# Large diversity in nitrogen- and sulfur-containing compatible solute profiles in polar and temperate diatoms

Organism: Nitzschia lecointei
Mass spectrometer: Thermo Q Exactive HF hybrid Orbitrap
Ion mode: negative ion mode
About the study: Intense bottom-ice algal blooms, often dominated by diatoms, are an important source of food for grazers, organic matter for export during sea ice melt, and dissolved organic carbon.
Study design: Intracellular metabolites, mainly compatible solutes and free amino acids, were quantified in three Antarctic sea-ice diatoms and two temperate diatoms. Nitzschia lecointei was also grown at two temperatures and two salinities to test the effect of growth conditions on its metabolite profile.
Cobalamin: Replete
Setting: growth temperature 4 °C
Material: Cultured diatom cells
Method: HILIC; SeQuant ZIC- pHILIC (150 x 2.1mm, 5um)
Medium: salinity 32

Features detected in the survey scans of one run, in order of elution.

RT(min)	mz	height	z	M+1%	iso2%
0.08	112.039	7.7e5	-	-	-
0.08	164.082	5.9e5	-	-	-
0.08	112.003	5.2e5	-	-	-
0.08	128.034	5.1e5	-	-	-
0.08	115.920	4.2e5	-	-	-
0.08	141.019	4.2e5	-	-	-
0.08	121.028	4.2e5	-	-	-
0.08	73.016	2.6e5	-	-	-
0.08	112.014	2.4e5	-	-	-
0.08	113.023	2.3e5	-	-	-
0.08	98.955	2.0e5	-	-	-
0.10	88.003	7.1e5	-	-	-
0.10	100.039	6.9e5	-	-	-
0.10	93.033	5.5e5	-	-	-
0.10	99.008	5.2e5	-	-	-
0.10	87.019	5.0e5	-	-	-
0.10	123.008	4.1e5	-	-	-
0.10	138.019	3.8e5	-	-	-
0.10	92.049	3.7e5	-	-	-
0.10	146.024	3.7e5	-	-	-
0.10	87.044	3.5e5	-	-	-
0.10	115.039	3.5e5	-	-	-
0.10	111.008	3.2e5	-	-	-
0.10	127.003	1.8e5	-	-	-
0.10	139.003	1.8e5	-	-	-
0.10	172.007	1.3e5	-	-	-
0.10	125.023	1.1e5	-	-	-
0.10	139.998	9.8e4	-	-	-
0.15	131.035	7.2e5	-	-	-
0.15	116.933	3.0e5	-	-	-
0.15	154.087	1.3e5	-	-	-
0.16	60.957	2.6e5	-	-	-
0.16	101.060	2.2e5	-	-	-
0.16	283.638	1.4e5	-	-	-
0.16	233.155	9.0e4	-	-	-
0.18	227.560	2.3e5	-	-	-
0.18	128.009	1.2e5	-	-	-
0.19	205.160	6.7e5	-	-	-
0.19	61.027	2.0e5	-	-	-
0.19	157.012	1.4e5	-	-	-
0.21	163.062	5.6e5	-	-	-
0.21	325.185	2.0e5	-	-	-
0.22	60.979	2.5e5	-	-	-
0.24	118.932	1.1e5	-	-	-
0.25	91.021	2.2e5	-	-	-
0.25	227.202	1.3e5	-	-	-
0.27	300.980	1.5e5	-	-	-
0.30	214.080	3.5e5	-	-	-
0.32	283.630	1.0e5	-	-	-
0.32	206.163	8.6e4	-	-	-
0.33	60.869	6.4e5	-	-	-
0.33	138.910	2.2e5	-	-	-
0.33	123.008	1.1e5	-	-	-
0.35	194.905	6.6e5	-	-	-
0.35	122.024	1.1e5	-	-	-
0.37	60.979	2.1e5	-	-	-
0.37	89.023	1.6e5	-	-	-
0.38	227.552	2.2e5	-	-	-
0.40	61.017	3.6e5	-	-	-
0.40	100.985	1.6e5	-	-	-
0.40	107.024	1.3e5	-	-	-
0.41	199.170	1.6e5	-	-	-
0.46	76.969	5.5e5	-	-	-
0.48	157.012	1.2e5	-	-	-
0.48	293.176	9.4e4	-	-	-
0.49	227.547	2.1e5	-	-	-
0.49	227.202	1.3e5	-	-	-
0.49	138.019	9.6e4	-	-	-
0.56	60.957	2.5e5	-	-	-
0.56	84.008	1.4e5	-	-	-
0.56	195.905	1.3e5	-	-	-
0.57	145.051	6.0e5	-	-	-
0.57	105.045	6.0e5	-	-	-
0.57	130.040	5.7e5	-	-	-
0.57	118.040	5.3e5	-	-	-
0.57	92.024	4.2e5	-	-	-
0.57	148.051	3.3e5	-	-	-
0.57	163.062	1.8e5	-	-	-
0.59	61.027	3.3e5	-	-	-
0.59	213.074	2.3e5	-	-	-
0.61	60.947	4.0e5	-	-	-
0.61	137.940	1.1e5	-	-	-
0.62	201.906	1.4e5	-	-	-
0.64	325.185	1.5e5	-	-	-
0.65	60.979	2.6e5	-	-	-
0.65	227.202	1.4e5	-	-	-
0.68	60.869	5.9e5	-	-	-
0.70	227.541	2.0e5	-	-	-
0.75	284.268	3.3e5	-	-	-
0.75	95.024	1.6e5	-	-	-
0.75	195.905	1.2e5	-	-	-
0.78	82.029	4.1e5	-	-	-
0.81	227.536	2.1e5	-	-	-
0.82	60.979	3.2e5	-	-	-
0.82	101.023	1.2e5	-	-	-
0.84	213.074	2.0e5	-	-	-
0.84	138.910	1.4e5	-	-	-
0.86	60.979	2.4e5	-	-	-
0.87	60.957	2.3e5	-	-	-
0.90	60.967	7.5e5	-	-	-
